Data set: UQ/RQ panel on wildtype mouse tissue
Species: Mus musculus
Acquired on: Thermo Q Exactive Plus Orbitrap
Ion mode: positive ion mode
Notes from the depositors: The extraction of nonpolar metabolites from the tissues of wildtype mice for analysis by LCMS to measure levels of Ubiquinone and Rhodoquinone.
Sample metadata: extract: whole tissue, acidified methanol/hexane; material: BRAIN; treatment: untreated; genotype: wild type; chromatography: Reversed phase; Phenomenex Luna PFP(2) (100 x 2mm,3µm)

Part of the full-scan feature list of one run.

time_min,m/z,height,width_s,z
4.71,837.557,9.8e4,5,1
4.71,776.564,9.7e4,94,1
4.71,807.405,9.5e4,3,1
4.71,721.505,8.0e4,5,-
4.72,812.700,8.2e5,9,1
4.72,731.507,1.4e5,3,-
4.72,807.573,9.4e4,5,-
4.72,833.596,8.1e4,4,-
4.73,834.685,7.9e5,9,1
4.73,832.686,1.2e5,9,-
4.75,807.572,8.3e4,103,-
4.82,646.604,1.0e5,6,1
4.87,810.585,1.1e5,9,1
4.91,797.577,9.0e4,19,-
4.91,602.575,8.0e4,5,-
4.92,660.614,8.5e4,5,1
4.96,750.407,1.7e5,4,1
4.96,647.460,1.4e5,4,1
4.98,603.524,1.6e5,15,1
4.98,631.115,8.0e4,3,1
4.99,610.185,1.3e6,4,1
5.02,616.589,9.0e4,6,1
5.05,610.626,5.6e5,17,1
5.05,638.660,1.2e5,17,-
5.05,648.632,1.1e5,6,1
5.05,797.596,9.5e4,3,-
5.05,652.638,8.0e4,17,-
5.23,797.585,9.8e4,70,-
5.32,638.659,2.3e5,14,1
5.33,796.578,1.9e5,87,-
5.34,684.204,6.2e5,4,1
5.38,615.581,6.7e5,13,1
5.41,628.376,9.8e4,5,1
5.46,699.598,1.3e5,6,1
5.77,746.572,1.3e5,102,-
5.83,752.536,1.3e5,22,-
6.00,758.223,3.7e5,7,1
6.12,612.610,8.1e4,6,-
6.21,640.589,1.9e5,31,1
6.28,668.620,2.4e5,39,1
6.28,610.585,8.3e4,36,1
6.32,773.444,5.7e5,25,1
6.32,817.469,4.6e5,25,1
6.32,861.491,2.6e5,25,1
6.32,713.447,2.0e5,26,1
6.32,752.520,1.5e5,41,-
6.32,612.615,1.5e5,25,1
6.32,757.465,1.4e5,26,1
6.32,801.490,1.0e5,26,-
6.32,731.422,9.8e4,28,-
6.33,685.393,5.5e5,25,1
6.33,669.423,1.8e5,39,1
6.69,796.560,8.0e4,28,-
6.74,638.606,1.7e5,34,-
6.77,639.610,8.4e4,33,-
6.78,696.651,2.5e5,28,1
6.84,879.630,9.2e4,30,1
6.89,666.640,1.6e5,26,-
6.96,832.242,2.5e5,9,1
7.75,796.562,8.1e4,35,-
8.17,906.261,9.0e4,13,-
8.88,752.524,7.9e4,57,-
9.70,786.501,5.4e5,1,-
9.70,804.574,3.7e5,3,-
9.71,832.590,8.0e5,7,1
9.71,792.980,3.5e5,3,1
9.71,814.656,3.0e5,7,1
9.71,805.562,2.1e5,3,-
9.71,790.654,1.5e5,1,-
9.71,818.580,1.5e5,1,-
9.71,802.010,1.3e5,3,-
9.71,764.235,1.2e5,1,-
9.71,816.023,1.0e5,2,-
9.71,782.569,4.8e6,52,1
9.71,810.600,2.9e6,7,1
9.71,840.557,1.1e6,3,1
9.71,623.503,9.4e5,6,1
9.71,834.608,7.9e5,6,1
9.71,812.627,5.7e5,2,-
9.71,791.016,2.7e5,3,-
9.71,800.521,1.3e5,3,2
9.71,822.592,8.6e4,2,-
9.71,788.619,5.9e6,8,1
9.71,796.586,2.9e6,3,1
9.71,821.438,1.3e6,3,1
9.71,752.560,1.2e6,3,1
9.71,702.544,1.1e6,3,1
9.71,754.575,1.0e6,3,1
9.71,786.603,9.6e5,1,-
9.71,776.559,9.1e5,3,1
9.71,778.577,5.9e5,3,1
9.71,756.583,4.4e5,3,1
9.71,774.608,4.2e5,9,-
9.71,770.571,3.6e5,3,1
9.71,759.607,3.2e5,3,-
9.71,857.413,2.7e5,1,-
9.71,744.565,2.3e5,4,-
9.71,792.020,2.2e5,3,-
9.71,901.515,1.9e5,3,1
9.71,655.563,1.8e5,3,1
9.71,716.557,1.8e5,3,-
9.71,809.003,1.5e5,3,1
9.71,778.010,1.3e5,3,-
9.71,799.543,1.3e5,1,-
9.71,804.045,1.1e5,1,-
9.71,980.372,1.1e5,2,1
9.71,722.506,9.6e4,4,1
9.71,764.293,9.3e4,1,-
9.71,929.528,8.8e4,1,-
9.71,817.570,8.3e4,1,-
9.71,746.571,3.2e6,3,1
9.71,728.560,1.8e6,3,1
9.71,730.573,7.7e5,3,-
9.71,768.553,6.9e5,3,1
9.71,859.430,3.1e5,3,-
9.71,860.445,2.2e5,3,-
9.71,891.534,1.9e5,2,-
9.71,805.031,1.8e5,3,-
9.71,718.548,1.6e5,5,1
9.71,821.928,1.5e5,2,-
9.71,806.987,1.2e5,2,-
9.71,815.032,9.9e4,1,-
9.71,775.013,9.4e4,2,-
9.71,913.513,8.4e4,1,1
9.71,808.032,8.3e4,1,-
9.71,879.994,8.1e4,1,-
9.71,799.031,8.0e4,1,-
9.72,853.490,3.3e5,3,-
9.72,829.973,1.1e5,1,-
9.72,820.436,5.5e5,3,-
9.72,863.505,3.7e5,3,-
9.72,889.500,9.4e4,1,-
9.72,885.000,8.6e4,1,-
9.72,862.502,2.3e5,3,-
9.72,867.450,2.0e5,1,-
9.72,948.572,2.0e5,3,-
9.72,717.561,9.3e4,3,-
9.72,970.361,2.1e5,2,1
9.72,842.977,1.9e5,3,-
9.72,784.002,1.7e5,3,1
9.72,843.468,1.7e5,2,-
9.72,825.461,1.3e5,1,-
9.72,928.771,1.0e5,3,-
9.72,812.481,9.2e4,0,-
9.72,806.008,1.6e5,2,-
9.72,899.485,1.6e5,2,-
9.72,835.451,1.3e5,1,-
9.72,815.502,1.3e5,3,-
9.72,818.565,1.2e5,1,-
9.72,827.481,1.1e5,1,-
9.72,801.512,1.0e5,2,-
9.72,910.490,1.0e5,1,-
9.72,932.471,9.9e4,3,-
9.72,818.027,9.3e4,1,-
9.72,953.420,9.1e4,1,-
9.72,986.421,8.3e4,2,1
9.72,920.480,8.1e4,1,-
9.73,947.567,2.7e5,3,-
9.73,885.484,2.2e5,2,1
9.73,816.542,2.1e5,6,-
9.73,851.478,1.8e5,3,-
9.73,844.485,1.4e5,3,-
9.73,831.492,1.3e5,2,-
9.73,909.505,1.2e5,3,-
9.73,889.489,1.2e5,1,-
9.73,776.016,1.2e5,2,1
9.73,949.572,1.1e5,1,-
9.73,848.986,1.1e5,1,-
9.73,842.482,2.0e5,2,-
9.73,883.494,1.5e5,1,2
9.73,800.033,1.5e5,3,-
9.73,868.467,1.5e5,2,-
9.73,720.569,1.5e5,9,-
9.73,810.019,1.0e5,2,-
9.73,935.411,1.0e5,1,-
9.73,836.963,9.5e4,2,-
9.73,605.549,4.3e5,3,-
9.73,944.471,1.0e5,2,-
9.73,949.548,9.7e4,2,-
9.73,833.995,9.0e4,1,-
9.73,930.435,8.5e4,2,-
9.73,927.462,8.2e4,2,-
9.73,796.034,8.0e4,2,-
9.73,802.478,2.1e5,3,-
9.73,775.600,1.6e5,3,-
9.73,873.483,1.6e5,3,-
9.73,854.980,1.3e5,2,-
9.73,835.473,1.2e5,1,-
9.73,843.982,1.2e5,3,1
9.73,849.991,9.8e4,1,-
9.73,915.457,8.6e4,1,-
9.73,839.985,8.0e4,2,-
9.73,793.552,3.3e5,3,-
9.73,881.508,2.8e5,4,1
9.73,855.482,2.8e5,3,2
9.73,829.478,2.7e5,2,-
9.73,704.554,2.6e5,3,1
9.73,854.488,2.6e5,3,-
9.73,846.462,2.4e5,3,-
9.73,857.959,2.2e5,2,-
9.73,649.519,2.0e5,9,-
9.73,886.474,1.6e5,1,1
9.73,814.518,1.5e5,3,-
9.73,902.499,1.4e5,2,-
9.73,931.459,1.3e5,2,-
9.73,790.032,1.3e5,3,-
9.73,937.415,1.3e5,2,-
9.73,834.945,1.2e5,1,-
9.73,737.582,1.1e5,9,-
9.73,827.999,1.1e5,1,-
9.73,776.024,1.1e5,1,1
9.73,846.997,1.1e5,1,-
9.73,831.997,1.1e5,2,-
9.73,892.976,1.1e5,1,-
9.73,887.460,1.1e5,1,-
9.73,952.414,1.0e5,2,-
9.73,804.031,9.3e4,2,-
9.73,810.027,9.3e4,1,-
9.73,871.993,9.1e4,2,2
9.73,816.029,8.5e4,1,-
9.73,920.967,8.1e4,1,-
9.73,939.443,8.0e4,2,-
9.73,656.563,8.0e4,2,-
9.73,742.563,8.0e4,1,-
9.74,786.609,1.0e6,16,1
9.74,847.459,3.1e5,3,-
9.74,827.518,1.6e5,1,-
9.74,868.476,1.6e5,2,-
9.74,897.478,1.5e5,3,-
9.74,931.465,1.4e5,3,-
9.74,851.982,1.2e5,2,-
9.74,877.975,1.1e5,1,-
9.74,852.987,1.1e5,1,-
9.74,782.033,1.0e5,3,-
9.74,942.458,9.6e4,2,-
9.74,884.988,8.9e4,1,-
9.74,910.464,8.4e4,1,-
9.74,764.523,1.6e7,5,1
9.74,893.461,8.6e5,2,1
9.74,848.463,3.8e5,3,1
9.74,867.462,2.1e5,2,-
9.74,794.574,2.1e5,4,-
9.74,606.552,1.9e5,3,1
9.74,946.575,1.7e5,2,-
9.74,876.480,1.7e5,1,1
9.74,805.998,1.5e5,1,-
9.74,827.027,1.3e5,2,-
9.74,819.500,1.3e5,1,2
9.74,848.976,1.3e5,1,-
9.74,813.521,1.3e5,1,-
9.74,852.975,1.2e5,1,1
9.74,868.993,1.2e5,2,-
9.74,849.981,1.2e5,3,-
9.74,764.815,1.1e5,1,-
9.74,943.464,1.0e5,2,-
9.74,873.988,1.0e5,1,1
9.74,892.958,9.8e4,1,-
9.74,627.204,9.8e4,2,1
9.74,904.477,8.9e4,2,-
9.74,917.942,8.5e4,1,2
9.74,883.984,8.4e4,2,-
9.74,760.874,8.2e4,3,-
9.74,790.532,3.6e6,16,1
9.74,806.571,2.2e6,9,1
9.74,808.584,1.7e6,19,-
9.74,651.534,7.0e5,13,1
9.74,758.602,6.5e5,3,-
9.74,880.506,3.5e5,3,-
9.74,772.596,3.3e5,3,1
9.74,864.503,2.9e5,3,2
9.74,852.498,2.3e5,3,-
9.74,870.468,2.2e5,2,2
9.74,828.497,2.0e5,1,2
9.74,869.476,2.0e5,3,2
9.74,874.489,2.0e5,3,-
9.74,875.489,2.0e5,3,1
9.74,813.672,1.8e5,4,-
9.74,841.988,1.6e5,2,-
9.74,845.477,1.6e5,1,-
9.74,898.474,1.5e5,3,1
9.74,847.970,1.5e5,1,-
9.74,805.573,1.3e5,1,-
9.74,916.447,1.3e5,2,1
9.74,817.563,1.3e5,5,-
9.74,745.567,1.3e5,3,-
9.74,850.989,1.2e5,3,-
9.74,830.477,1.2e5,1,-
9.74,893.961,1.2e5,2,-
9.74,863.996,1.2e5,1,-
9.74,793.985,1.2e5,0,-
9.74,707.541,1.2e5,19,-
9.74,825.463,1.2e5,1,-
9.74,858.970,1.2e5,2,1
9.74,867.985,1.2e5,1,-
9.74,815.021,1.1e5,3,-
9.74,831.475,1.1e5,3,-
9.74,803.053,1.1e5,1,-
9.74,860.980,1.1e5,2,2
9.74,845.995,1.1e5,2,-
9.74,796.999,1.1e5,3,-
9.74,830.992,1.1e5,3,-
9.74,878.985,1.0e5,2,2
9.74,915.443,9.9e4,1,-
9.74,650.522,9.7e4,6,-
9.74,832.996,9.6e4,2,-
9.74,894.953,9.6e4,1,-
9.74,938.415,9.5e4,2,-
9.74,846.982,8.8e4,2,-
9.74,934.428,8.6e4,1,-
9.74,764.234,8.4e4,5,-
9.74,933.432,8.0e4,3,-
9.74,892.460,4.2e5,2,-
9.74,857.429,3.7e5,1,-
9.74,820.015,1.4e5,1,-
9.74,840.993,1.1e5,2,-
9.74,879.977,1.0e5,2,-
9.74,889.479,9.5e4,2,2
9.74,881.977,8.6e4,2,-
9.75,793.555,2.0e5,16,-
9.76,706.538,2.7e5,19,-
9.76,805.568,8.4e4,1,-
9.78,885.535,8.0e4,1,-
9.78,860.522,8.1e4,1,-
9.78,813.702,1.8e5,1,-
9.79,775.598,1.1e5,1,-
9.79,885.560,9.8e4,1,-
9.80,653.541,8.9e4,15,-
9.81,839.549,2.0e5,16,-
9.81,775.594,1.0e5,4,-
9.81,775.615,1.2e5,2,-
9.81,813.680,1.7e5,18,-
9.81,885.547,9.6e4,1,-
9.82,885.579,8.4e4,1,-
9.82,891.643,8.4e4,12,-
9.83,878.511,8.0e4,9,-
9.83,852.483,1.2e5,11,-
9.83,856.431,9.1e4,2,-
9.83,890.639,1.5e5,14,-
9.83,855.413,1.0e5,7,-
9.84,856.405,1.1e5,2,-
9.84,913.451,1.2e5,10,-
9.84,941.479,1.3e5,11,1
9.84,851.481,1.0e5,10,-
9.85,854.409,2.0e5,7,-
9.85,890.465,2.3e5,12,-
9.85,600.508,1.2e5,15,-
9.85,940.461,1.0e5,10,-
9.85,968.490,1.2e5,9,-
9.85,966.490,1.1e5,9,-
9.86,850.477,1.8e5,11,-
9.86,891.471,1.4e5,11,-
9.86,885.554,8.6e4,3,-
9.87,872.463,8.5e4,8,-
9.87,856.406,9.7e4,1,-
9.89,770.565,8.9e4,2,-
9.89,885.580,1.0e5,2,-
9.91,885.553,8.8e4,2,-
9.92,775.557,1.3e5,1,-
9.92,814.674,1.2e5,2,-
9.98,740.523,1.7e6,36,1
10.00,812.612,1.9e5,2,-
10.02,946.581,1.3e5,3,1
10.02,940.529,1.0e5,4,-
10.02,892.519,1.4e5,4,-
10.02,854.582,9.5e4,4,-
10.02,787.501,1.9e5,5,-
10.02,908.523,8.9e4,4,-
10.03,812.541,3.4e5,20,-
10.03,902.498,9.1e4,2,-
10.03,804.555,7.0e5,4,1
10.03,850.562,2.8e5,3,1
10.03,909.544,2.2e5,4,1
10.03,878.604,1.0e5,3,1
10.03,903.477,8.8e4,1,-
10.03,763.500,8.7e4,2,-
10.03,786.498,4.1e5,5,-
10.03,830.568,2.8e5,4,1
10.03,792.534,2.7e5,1,-
10.03,824.545,1.4e5,2,1
10.03,882.512,1.3e5,6,1
10.03,907.522,1.1e5,5,-
10.03,876.557,8.6e4,1,-
10.03,856.599,8.3e4,2,-
10.03,770.505,8.5e5,5,1
10.03,918.545,3.1e5,4,1
10.03,828.555,3.1e5,5,1
10.03,872.548,8.7e4,3,1
10.03,756.552,7.8e5,5,1
10.03,858.523,6.6e5,4,1
10.03,802.578,1.3e5,4,1
10.03,793.524,1.1e5,2,-
10.03,814.531,9.3e4,4,-
10.04,818.578,1.4e5,7,-
10.05,876.564,1.2e5,10,-
10.05,824.564,8.8e4,1,1
10.06,772.526,2.1e5,2,-
10.06,773.511,8.1e4,3,-
10.06,798.538,5.3e5,2,1
10.06,826.574,2.1e5,2,1
10.06,820.518,1.7e5,2,1
